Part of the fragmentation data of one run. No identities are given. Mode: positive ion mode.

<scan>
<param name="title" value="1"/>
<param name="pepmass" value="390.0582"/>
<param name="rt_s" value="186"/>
<mass_to_charge>86.0562 120.0251 132.0191 188.0567 231.0439 245.0515 273.0328 277.0259 278.0275 390.0578</mass_to_charge>
<y>0.07 0.13 0.22 0.62 0.08 0.24 0.34 1.00 0.10 0.59</y>
</scan>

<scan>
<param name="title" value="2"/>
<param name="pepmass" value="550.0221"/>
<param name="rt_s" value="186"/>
<mass_to_charge>116.0189 120.0238 155.0088 229.0492 230.0084 326.0608 337.0634 358.9932 365.0500 546.9643</mass_to_charge>
<y>0.18 0.18 0.25 0.31 1.00 0.17 0.19 0.27 0.30 0.18</y>
</scan>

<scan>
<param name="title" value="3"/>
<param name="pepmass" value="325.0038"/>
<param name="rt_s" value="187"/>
<mass_to_charge>116.0178 120.0228 121.0248 132.0191 178.0024 179.0025 236.0159 285.1534 322.9845 325.0076</mass_to_charge>
<y>0.33 0.28 0.07 0.29 1.00 0.09 0.11 0.07 0.09 0.12</y>
</scan>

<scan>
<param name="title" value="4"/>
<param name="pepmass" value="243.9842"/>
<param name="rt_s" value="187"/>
<mass_to_charge>86.0539 98.0128 103.0055 120.0251 170.0143 172.0306 198.0012 198.0570 216.0025 226.0706</mass_to_charge>
<y>0.26 0.23 0.27 0.53 1.00 0.28 0.82 0.25 0.91 0.30</y>
</scan>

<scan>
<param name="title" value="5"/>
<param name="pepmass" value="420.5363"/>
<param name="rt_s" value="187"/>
<mass_to_charge>118.0329 120.0228 154.0513 168.0590 182.0330 207.0070 225.0660 230.0075 241.0071 253.0443</mass_to_charge>
<y>0.28 0.34 1.00 0.25 0.27 0.27 0.25 0.30 0.30 0.36</y>
</scan>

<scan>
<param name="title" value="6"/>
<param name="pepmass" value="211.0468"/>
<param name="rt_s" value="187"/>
<mass_to_charge>80.0134 86.0567 98.0169 138.0629 153.9993 164.0309 182.0330 183.0343 183.0669 211.0469</mass_to_charge>
<y>0.07 0.10 0.08 0.11 0.05 0.10 0.19 0.05 0.09 1.00</y>
</scan>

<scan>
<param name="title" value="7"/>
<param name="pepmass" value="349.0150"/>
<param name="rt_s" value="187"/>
<mass_to_charge>86.0583 112.0585 120.0238 154.0523 156.0309 166.0105 190.0738 234.0377 347.0335 349.0135</mass_to_charge>
<y>0.12 0.10 1.00 0.42 0.29 0.77 0.07 0.20 0.21 0.48</y>
</scan>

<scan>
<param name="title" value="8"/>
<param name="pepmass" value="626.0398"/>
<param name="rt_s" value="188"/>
<mass_to_charge>159.9765 177.9790 183.0649 187.9587 205.9604 211.0468 273.0090 300.9903 326.0567 397.9986</mass_to_charge>
<y>0.41 0.28 0.44 0.37 0.25 0.65 1.00 0.58 0.89 0.74</y>
</scan>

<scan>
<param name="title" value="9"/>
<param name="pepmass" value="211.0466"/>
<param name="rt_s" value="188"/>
<mass_to_charge>80.0117 86.0564 107.9942 114.0387 138.0647 154.0031 164.0307 182.0289 183.0643 211.0468</mass_to_charge>
<y>0.05 0.11 0.09 0.05 0.19 0.08 0.12 0.07 0.07 1.00</y>
</scan>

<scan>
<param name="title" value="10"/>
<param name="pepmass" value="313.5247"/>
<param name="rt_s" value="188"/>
<mass_to_charge>86.0565 116.0169 159.9770 177.9797 187.9591 200.0742 205.9616 273.0090 274.0104 300.9908</mass_to_charge>
<y>0.22 0.79 0.46 0.45 0.36 0.08 0.28 1.00 0.13 0.61</y>
</scan>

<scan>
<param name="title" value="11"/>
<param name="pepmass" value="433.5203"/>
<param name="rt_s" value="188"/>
<mass_to_charge>118.0324 120.0259 126.0331 154.0155 180.0193 223.0387 251.0216 279.0091 306.0760 307.0805</mass_to_charge>
<y>0.14 0.15 0.31 0.48 0.23 0.38 0.30 0.18 1.00 0.22</y>
</scan>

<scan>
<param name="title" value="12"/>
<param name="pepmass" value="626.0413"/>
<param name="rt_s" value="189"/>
<mass_to_charge>159.9770 177.9796 183.0653 187.9589 205.9610 211.0472 273.0093 300.9916 326.0576 397.9997</mass_to_charge>
<y>0.40 0.33 0.39 0.36 0.24 0.56 1.00 0.50 0.75 0.65</y>
</scan>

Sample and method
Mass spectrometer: maXis
Study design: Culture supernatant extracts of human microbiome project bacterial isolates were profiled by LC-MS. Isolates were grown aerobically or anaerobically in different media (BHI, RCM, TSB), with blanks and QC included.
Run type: blank
Method: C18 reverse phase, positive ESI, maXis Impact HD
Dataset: HMP cultures full set
